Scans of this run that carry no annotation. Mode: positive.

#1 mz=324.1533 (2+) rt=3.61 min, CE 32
strong (>30%): 187.1078 433.2044 70.0653 72.0809 84.0444
medium (5-30%): 102.0550 230.6348 112.0872 175.1193 88.0396 142.0870 127.0868 166.1141 130.0501 148.0605 304.1640 415.1911 159.0766 434.2065 141.0658 157.1087 241.1296

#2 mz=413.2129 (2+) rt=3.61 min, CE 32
strong (>30%): 413.2126
medium (5-30%): 347.6655 356.6724 348.1672 404.2075 404.7074 391.1989
weak (<5%): 70.0652 630.3195 115.0857 326.6559 112.0866 175.1184 672.3408 203.1024 231.0968 253.0791 392.1998 803.4285 271.1814 288.2022 251.1146

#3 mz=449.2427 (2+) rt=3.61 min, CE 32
strong (>30%): 110.0715 449.2436 237.1345 399.7087 129.1024 166.0612 661.3508 220.1083 147.0765
medium (5-30%): 130.0501 216.1345 431.7238 400.2108 84.0809 209.1394 195.0848 84.0447 164.1182 294.1553 515.2872 258.1041 432.2256

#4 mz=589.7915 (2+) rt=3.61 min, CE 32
strong (>30%): 589.7924
medium (5-30%): 581.2795 581.7787 147.0765 532.7714
weak (<5%): 102.0550 545.2899 129.0664 175.0715 533.2723 157.0613 467.2227 187.1447 476.2280 84.0447 279.6783 112.0872 271.1635 244.0914 580.8143 112.0512 86.0964

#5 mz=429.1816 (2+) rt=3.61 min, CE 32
strong (>30%): 407.1689 363.1429
medium (5-30%): 407.6691 406.6664 320.6112 70.0652 112.0870 389.1593 363.6457 305.1329 341.6212 429.1794 389.6548 398.6584 311.6058 350.6260 380.1551 398.1608 369.6546 327.6236 86.0968
weak (<5%): 152.0564

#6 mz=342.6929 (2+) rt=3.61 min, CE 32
strong (>30%): 342.6930 286.1510
medium (5-30%): 286.6466 84.0444 86.0965 313.1689 70.0652 112.0870 222.6558 166.1138 313.6665 115.0866
weak (<5%): 175.1188 288.2027 241.0812 71.0493 290.1666 195.0768 334.1822 102.0549 256.6267 268.6323

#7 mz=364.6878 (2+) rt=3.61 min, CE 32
strong (>30%): 364.6879 308.1459
medium (5-30%): 70.0652 308.6469 86.0965 112.0870 84.0444 222.6558 175.1189 335.1643 115.0868
weak (<5%): 166.1138 342.6941 71.0492 155.0449 286.1496 95.0606 288.2050 326.1586 211.0713 312.1612 299.1393

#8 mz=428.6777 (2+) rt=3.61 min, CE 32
strong (>30%): 407.1685 363.1425
medium (5-30%): 406.6660 320.6107 70.0652 112.0874 389.1583 363.6425 305.1338 406.1711 341.6224 377.1576 327.6245 380.1501 398.1622 311.6072 398.6529 388.6567 384.6687 350.6280 86.0965 288.2043

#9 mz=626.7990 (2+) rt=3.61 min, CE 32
strong (>30%): 626.8004
medium (5-30%): 136.0760 562.7671 402.7247 618.2986
weak (<5%): 402.2253 563.2747 553.7690 432.2244 618.7889 147.0771 617.7887 604.2900 175.1190 821.3801 115.0862 112.0870 536.7533 304.1608 286.1522 119.0501 157.0975

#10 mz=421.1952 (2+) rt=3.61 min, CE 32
strong (>30%): 399.1825 421.1960
medium (5-30%): 399.6839 390.6695 297.1456 333.6352 110.0717 312.6247 390.1782 70.0652 334.1327 306.1518 381.1725 412.6890 297.6417 391.1703 381.6657 112.0868 325.1259
weak (<5%): 372.6606 412.2010 86.0963

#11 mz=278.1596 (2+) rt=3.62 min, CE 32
strong (>30%): 260.1493 214.1438 242.1387
medium (5-30%): 221.6299 232.1549 86.0965 145.0735 196.1335 70.0653 222.1285 85.0287 84.0443
weak (<5%): 248.6480 260.8045 140.1065 115.0735 225.6445 112.0879 132.1028 198.6277

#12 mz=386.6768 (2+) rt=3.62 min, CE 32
strong (>30%): 110.0715 88.0394 130.0655 129.1024 87.0554 84.0808 375.4972
medium (5-30%): 352.1613 381.1727 60.0447 253.0931 159.0921 209.0558 70.0652 72.0809 339.1896 465.2395 527.7402 227.0658 337.1507 375.8320 381.5048

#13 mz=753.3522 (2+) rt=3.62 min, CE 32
strong (>30%): 646.2871 753.3557 187.1443 646.7881
medium (5-30%): 110.0716 1291.5687 276.1556 572.7600 129.1025 195.0874 215.1395 637.2834 607.2936 157.0975
weak (<5%): 428.1778 1292.5718 597.7661 1194.5090 744.3464 185.0919 470.2367 142.1228

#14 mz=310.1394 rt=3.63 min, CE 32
strong (>30%): 136.0758 147.0764 130.0498
medium (5-30%): 264.1232 292.1183 120.0809 84.0445 91.0544 246.1124 293.1125 276.0869 232.0970 220.0961 147.0455 174.0912 166.0865 181.0970 119.0494 186.0907
weak (<5%): 192.1024 107.0487 162.0928

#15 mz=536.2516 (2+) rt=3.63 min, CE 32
strong (>30%): 536.2535 110.0714
medium (5-30%): 421.7183 527.7416 527.2511 253.0934 705.3714 590.3469 129.1030 422.2163 462.2458 84.0805 472.2040 357.6702 528.2431 577.2730 235.0845
weak (<5%): 175.1189 115.0867 519.2320 112.0873 518.7332

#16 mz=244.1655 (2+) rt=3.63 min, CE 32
strong (>30%): 86.0965 275.1711 204.1344 185.1650 129.1019 72.0809
medium (5-30%): 147.1125 84.0808 130.0865 374.2401 226.0677 186.1244 198.1318 129.0654
weak (<5%): 213.1588 87.0997 143.1177 221.0676 171.1144 84.0445 244.1654 205.1382

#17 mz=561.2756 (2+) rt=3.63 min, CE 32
strong (>30%): 147.0766 130.0500
medium (5-30%): 84.0444 129.1022 362.1662 218.1136 84.0809 101.0711 975.4805 216.1343 760.3809 561.2736 129.0675 275.1347 201.0868
weak (<5%): 145.0611 102.0550 976.4694 240.0914 742.3730 148.0793 904.4374

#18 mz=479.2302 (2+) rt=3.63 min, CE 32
strong (>30%): 479.2301 110.0715 84.0444 253.0928 130.0495 136.0742
medium (5-30%): 147.0762 84.0808 421.7169 87.0553 470.7267 470.2240 225.0978 558.2963 86.0965 88.0394 705.3679 129.1021 101.0708 132.0772 236.0672 590.3417

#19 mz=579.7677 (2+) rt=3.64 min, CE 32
strong (>30%): 579.7697 110.0714
medium (5-30%): 465.2359 571.2563 129.1022 253.0939 84.0808 792.4003 677.3655 571.7441 465.7323 527.2524 570.7616
weak (<5%): 402.2231 235.0836 349.1244 562.2543 130.0661 522.7482 793.4077 234.1451 527.7535

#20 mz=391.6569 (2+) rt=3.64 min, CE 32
strong (>30%): 70.0652 149.0236 116.0703
medium (5-30%): 84.0447 187.1445 84.0806 129.1027 110.0713 88.0393 167.0342 130.0503 624.2407 86.0958 71.0857 101.0700 152.0816 57.0697 216.8834 61.0525 678.2804 345.1426 557.9200

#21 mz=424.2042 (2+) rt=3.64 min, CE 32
strong (>30%): 424.2021
medium (5-30%): 392.1871 159.0767 129.1021 84.0442 414.2008 415.1816 187.0702 110.0714 141.0664 415.6867 84.0806 358.6554 72.0807 392.6867 102.0551 374.1776 402.1907 88.0393 240.1346 70.0651 262.1391

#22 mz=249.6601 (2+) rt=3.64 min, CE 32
strong (>30%): 204.0105 120.0807
medium (5-30%): 222.0413 130.0493 232.0076 84.0443 234.9535 98.9751 232.0751 84.9595 158.9957 86.0961 72.0806 144.9788 215.6792 70.0664 110.0713 430.7946 84.0821 174.8985 172.0592 145.6996

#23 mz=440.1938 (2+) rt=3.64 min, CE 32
strong (>30%): 424.1785 418.1552 415.1757 110.0719
medium (5-30%): 424.6823 84.0804 84.0444 384.1555 418.6591 375.1526 440.1916 393.1601 112.0868 169.0610 70.0653 361.1537 352.1382 417.6575 86.0961 415.6686 129.1025 423.6749

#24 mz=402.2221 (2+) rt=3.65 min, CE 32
strong (>30%): 402.2216
medium (5-30%): 345.6805 74.0600 346.1781 287.1746 222.6546 203.1013 84.0440
weak (<5%): 230.6358 175.1189 70.0652 323.6612 287.6778 380.2096 56.0501 556.3255 112.0860 166.1138 86.0954 102.0556 140.0690 444.6190

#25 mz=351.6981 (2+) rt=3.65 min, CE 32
strong (>30%): 351.6981 295.1561
medium (5-30%): 84.0444 86.0964 286.1495 343.1875 102.0549 342.6933 222.6555 295.6562 287.1789 70.0652 112.0871 166.1136 286.6460 313.1674
weak (<5%): 230.6343 175.1200 115.0866 288.2050 427.2795 241.0818

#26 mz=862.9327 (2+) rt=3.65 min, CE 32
strong (>30%): 862.9218 755.8702
medium (5-30%): 756.3602 187.1441 129.1024 756.8498
weak (<5%): 261.1557 332.1940 747.3610 854.4285 1510.6846 295.1419 216.0984 746.8718 812.4297 675.3806 853.9332 157.0973 313.1510 442.1844 747.8530 1511.6835

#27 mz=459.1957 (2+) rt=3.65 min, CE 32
strong (>30%): 129.1023 229.0821 185.0920 661.3143 84.0808 262.1397 102.0552 84.0444 72.0809
medium (5-30%): 240.1334 213.0872 257.0780 145.0611 101.0709 239.1501 373.1703 110.0718 128.0352 134.0455 172.0613 372.1902 128.0712

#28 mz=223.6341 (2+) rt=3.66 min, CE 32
strong (>30%): 207.0324 226.0433 129.1023 227.0214 156.0766 209.0117
medium (5-30%): 84.0808 110.0714 84.0443 240.1340 208.0327 206.1156 86.0963 56.0498 159.0766 141.0649 319.1405 260.1937 102.0547 58.0655 371.2250 186.1197

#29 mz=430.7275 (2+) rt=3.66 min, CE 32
strong (>30%): 70.0652 110.0714 129.1022 84.0445 156.0770
medium (5-30%): 84.0810 597.7639 147.0765 130.0495 101.0711 157.0982 105.0662 72.0809 102.0554 195.0865 60.0445 382.1708 88.0397 216.0982 276.1535 408.1665 524.2309

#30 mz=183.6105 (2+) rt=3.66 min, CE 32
strong (>30%): 110.0715 86.0965 235.1190 116.0708
medium (5-30%): 70.0653 253.1298 166.0602 156.0770 150.9639 137.0792 132.9583 236.1205 138.0653 105.9343 136.0231 72.9371 112.0232 69.0337 251.1485
weak (<5%): 104.9631 166.0893 168.9733

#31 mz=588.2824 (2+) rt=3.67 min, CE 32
strong (>30%): 566.2859 588.2772 129.1022 187.1448 566.7845 774.8411 544.2695
medium (5-30%): 775.3373 84.0809 110.0720 147.0765 84.0444 516.8942 234.1092 544.7693 185.0913 130.0502 101.0716 229.1176 517.2271 213.0888 775.8300

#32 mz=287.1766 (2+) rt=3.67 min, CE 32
strong (>30%): 287.1773 230.6349
medium (5-30%): 112.0508 136.0615 86.0965 84.0443 70.0653 231.1367 221.6293 175.1189 222.6565 112.0871 166.1136 102.0551 248.6487 278.1705 278.6658 222.1242
weak (<5%): 271.1762 225.6457 209.0931 97.0277

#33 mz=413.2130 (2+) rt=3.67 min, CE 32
strong (>30%): 347.6650 110.0716 70.0653 301.1409 356.6690 84.0804
medium (5-30%): 84.0439 404.2058 348.1603 129.1024 391.1988 404.7111 630.3227 120.0807 326.6566 115.0867 231.1027 116.0707 672.3320 112.0878 357.1741 370.6634

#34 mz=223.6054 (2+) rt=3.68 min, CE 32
strong (>30%): 207.0325 156.0771 226.0433 110.0713 129.1022 84.0444
medium (5-30%): 227.0214 209.0112 84.0808 56.0499 319.1398 208.0329 58.0653 240.1351 301.1290 299.1120 206.1168 86.0963 141.0662 159.0771 345.1249 102.0549

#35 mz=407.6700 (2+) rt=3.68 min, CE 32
strong (>30%): 70.0652 116.0707
medium (5-30%): 88.0394 501.2429 355.6388 102.0548 140.0341 386.2161 157.0606 112.0872 255.1073 196.0595 84.0447 113.0705 356.1498 87.0554 286.1050 596.1917 656.2590
weak (<5%): 272.1362 114.0555 502.2451

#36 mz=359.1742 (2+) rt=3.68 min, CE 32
strong (>30%): 129.1024 142.0863 72.0809 419.2240 84.0809 102.0553 186.1243 234.1086 84.0444 197.1296 271.1269
medium (5-30%): 98.0961 147.0766 110.0713 96.0816 130.0488 141.0666 227.1414 246.1066 169.1332 337.1786 55.0546

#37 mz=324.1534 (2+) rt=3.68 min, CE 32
strong (>30%): 187.1079 433.2037
medium (5-30%): 72.0809 88.0394 84.0445 70.0652 127.0871 102.0550 142.0864 130.0500 112.0876 148.0608 415.1881 434.2051 215.1025 169.0971 188.1103 259.0920 241.1306 239.1498 286.1491 157.1080

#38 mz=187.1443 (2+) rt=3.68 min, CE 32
strong (>30%): 172.9922 86.0965
medium (5-30%): 80.9451 154.9826 101.0711 159.9845 144.9976 116.9664 142.1229 187.1452 147.1132 129.1021 84.0810 131.9532 142.0864 127.0579 130.0870 98.9554 130.9811 141.1025 72.0807 113.1071

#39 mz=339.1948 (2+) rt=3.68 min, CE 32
strong (>30%): 72.0810 106.0501 110.0720 84.0809 129.1023 84.0444 86.0963 217.0651
medium (5-30%): 272.6771 578.3152 200.0368 116.0707 70.0652 136.0760 60.0447 102.0553 107.0491 196.0096 55.0545 120.0804 74.0062 232.0069

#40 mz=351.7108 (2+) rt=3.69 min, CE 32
strong (>30%): 295.1562 84.0444 86.0964
medium (5-30%): 102.0549 286.1503 287.1789 343.1865 342.6931 222.6558 70.0652 286.6446 295.6576 313.1678 166.1137 230.6345 112.0870 115.0868 175.1195 256.6269 129.1018 288.2022 185.1649

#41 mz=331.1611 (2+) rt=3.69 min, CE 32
strong (>30%): 183.1133 84.0445 102.0552 72.0808 367.2092 70.0650
medium (5-30%): 130.0500 397.1776 496.2580 157.1081 433.2084 112.0869 148.0606 468.2575 211.1072 110.0716 115.0861 129.1008 304.1513 136.0767 86.0965 415.1912

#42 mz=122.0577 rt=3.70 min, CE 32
strong (>30%): 95.0491 122.0593 105.0698
medium (5-30%): 73.0207

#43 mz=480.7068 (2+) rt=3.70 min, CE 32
strong (>30%): 136.0757 450.1985 110.0728 458.7114 450.7008
medium (5-30%): 127.0869 84.0446 459.2111 84.0809 195.0873 129.1026 449.7081 128.0702 167.0926 256.1284 276.1564 110.0967 330.1598 302.1693 284.1226 385.6755 239.1030

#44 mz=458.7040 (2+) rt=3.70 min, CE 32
strong (>30%): 129.1024 185.0922 229.0826 84.0809 262.1395 84.0445 213.0867 450.1983 136.0754 240.1354 102.0550
medium (5-30%): 101.0710 72.0810 110.0731 128.0701 373.1732 384.1527 239.1507 660.3249 172.0684 257.0768 661.3203

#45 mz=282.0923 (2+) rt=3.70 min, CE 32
strong (>30%): 267.0867 136.0758 282.0909 300.0614 107.0492
medium (5-30%): 162.5527 238.5770 267.5892 258.5738 249.5679 84.0444 273.5812 255.0772 120.0808 60.0447 182.0805 176.5499 154.0390 70.0648 165.0541 84.0803 177.5573

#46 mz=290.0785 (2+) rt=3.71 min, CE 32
strong (>30%): 136.0758 165.0546 182.0811 185.5439 107.0493
medium (5-30%): 398.0746 84.0444 266.5601 162.0255 370.0781 123.0441 110.0708 70.0651 119.0494 266.0561 270.0161 202.1078 147.0443 242.0213 60.0445 243.5558 170.0354

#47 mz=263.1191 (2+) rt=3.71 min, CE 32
strong (>30%): 84.0444 136.0746 351.6958 56.0499 295.1566
medium (5-30%): 231.6012 287.1773 86.0960 286.1498 70.0651 110.0709 60.0444 102.0545 105.0654 222.6546 248.9657 342.6927 112.0869 166.1124 230.6347 313.1648 352.2019

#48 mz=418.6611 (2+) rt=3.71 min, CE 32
strong (>30%): 396.6660 110.0715
medium (5-30%): 397.1683 136.0758 84.0446 72.0807 70.0653 348.1395 84.0812 129.1031 173.1294 301.1333 88.0400 86.0968 101.0719 378.1728 130.0494 87.0556 166.0621 113.0709 102.0563 111.0742

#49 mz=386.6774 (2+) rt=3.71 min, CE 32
strong (>30%): 110.0715 110.0966 84.0808 155.1183 72.0809 370.1953 127.1229 129.1030 270.1466
medium (5-30%): 70.0653 288.1554 84.0446 355.1629 262.1392 88.0388 225.1279 58.0653 337.1507 136.0764 101.0718 373.1696 240.1384

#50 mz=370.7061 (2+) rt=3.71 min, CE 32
strong (>30%): 110.0714 348.1773 156.0770 348.6786
medium (5-30%): 239.1505 98.0964 540.2772 72.0808 512.2841 370.7063 325.1736 70.0652 349.1884 265.1659
weak (<5%): 249.0980 111.0751 113.0710 339.6655 86.0965 411.2352 383.2403 266.1157

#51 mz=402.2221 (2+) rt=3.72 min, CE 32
strong (>30%): 402.2224 345.6794
medium (5-30%): 74.0602 287.1761 84.0443 110.0717 346.1817 222.6559 203.1023 230.6357 102.0553 70.0654
weak (<5%): 86.0963 380.2167 323.6686 175.1192 166.1141 112.0865 556.3176 56.0495 84.0805 140.0710

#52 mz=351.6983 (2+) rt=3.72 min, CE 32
strong (>30%): 330.1608 136.0756 110.0715 351.6979
medium (5-30%): 84.0809 162.0914 84.0445 102.0549 295.1550 129.1023 256.6331 195.0873 148.0585 178.0611 220.1182 496.2490 248.6271 321.6458 119.0493 130.0511 265.6383 330.6635

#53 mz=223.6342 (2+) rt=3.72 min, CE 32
strong (>30%): 226.0435 207.0325 178.0724 227.0215
medium (5-30%): 209.0115 208.0323 129.1022 228.0234 210.0134
weak (<5%): 191.0020 56.2567 73.0466 206.9876 84.0807

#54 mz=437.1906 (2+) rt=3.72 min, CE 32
strong (>30%): 437.1908 136.0758 110.0714 84.0445
medium (5-30%): 195.0853 102.0550 276.1555 317.1528 84.0808 129.1021 167.0917 470.2357 428.1856 372.6690 148.0602 178.0617 213.0865 241.0806 413.2159 358.1505 266.1619
weak (<5%): 137.0789

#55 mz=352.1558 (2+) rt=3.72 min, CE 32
strong (>30%): 136.0759 330.1608 110.0715 84.0808
medium (5-30%): 330.6623 162.0916 129.1021 102.0550 84.0443 148.0587 195.0870 256.6338 178.0607 496.2564 248.6290 193.1081 321.6494 295.1536 220.1189 221.1019 276.1541 130.0501

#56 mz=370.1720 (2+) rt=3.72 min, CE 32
strong (>30%): 348.1775 110.0715 156.0770
medium (5-30%): 348.6788 239.1513 98.0964 540.2817 512.2885 72.0808 325.1745 411.2325 249.0995
weak (<5%): 265.1665 70.0653 339.1729 129.1028 383.2419 267.1057 113.0711 326.6577 348.2767 86.0963

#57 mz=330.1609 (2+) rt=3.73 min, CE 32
strong (>30%): 136.0757 330.1606 110.0715
medium (5-30%): 84.0809 162.0913 129.1023 220.1189 102.0551 84.0445 195.0872 148.0577 496.2506 248.6291 178.0604 265.6377 321.6496 221.1022 119.0488 193.1077 256.6333 302.1721 276.1555

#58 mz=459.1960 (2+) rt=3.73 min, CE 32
strong (>30%): 72.0809
medium (5-30%): 136.0753 129.1024 84.0446 185.0925 110.0717 229.0813 84.0807 159.0767 262.1433 102.0552 88.0394 101.0707 577.8991 240.1357 182.0820 572.2281 661.3121 213.0882 73.0843 165.0558 257.0768

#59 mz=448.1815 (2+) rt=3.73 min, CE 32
strong (>30%): 72.0809
medium (5-30%): 110.0714 136.0754 159.0765 84.0445 564.5877 182.0813 88.0394 564.9150 165.0545 187.0712 141.0660 87.0554 101.0710 253.0931 558.9121 187.1080
weak (<5%): 169.0972 526.2413 84.0808 559.2380 215.1027

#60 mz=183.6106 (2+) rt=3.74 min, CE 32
strong (>30%): 110.0716 86.0964 235.1197 137.0784 116.0715 166.0574 70.0652
medium (5-30%): 104.9629 253.1277 150.9662 156.0776 69.0334 105.9351 132.9576 105.0336 111.0755 138.0658 90.9483 124.0456 106.9374 136.0764 112.0228

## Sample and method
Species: Homo sapiens
MS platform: Thermo Q Exactive HF-X Orbitrap
Study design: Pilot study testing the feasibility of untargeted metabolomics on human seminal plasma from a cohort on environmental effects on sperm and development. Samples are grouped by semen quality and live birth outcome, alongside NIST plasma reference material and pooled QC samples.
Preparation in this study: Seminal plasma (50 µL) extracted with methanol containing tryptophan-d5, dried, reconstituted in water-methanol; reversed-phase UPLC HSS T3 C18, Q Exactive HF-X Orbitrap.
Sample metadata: clinical group: low semen quality; birth outcome: Not-live birth; material: seminal plasma; chromatography: Reversed phase; Acquity UPLC HSS T3 C18 (100 x 2.1mm, 1.8um)
Title: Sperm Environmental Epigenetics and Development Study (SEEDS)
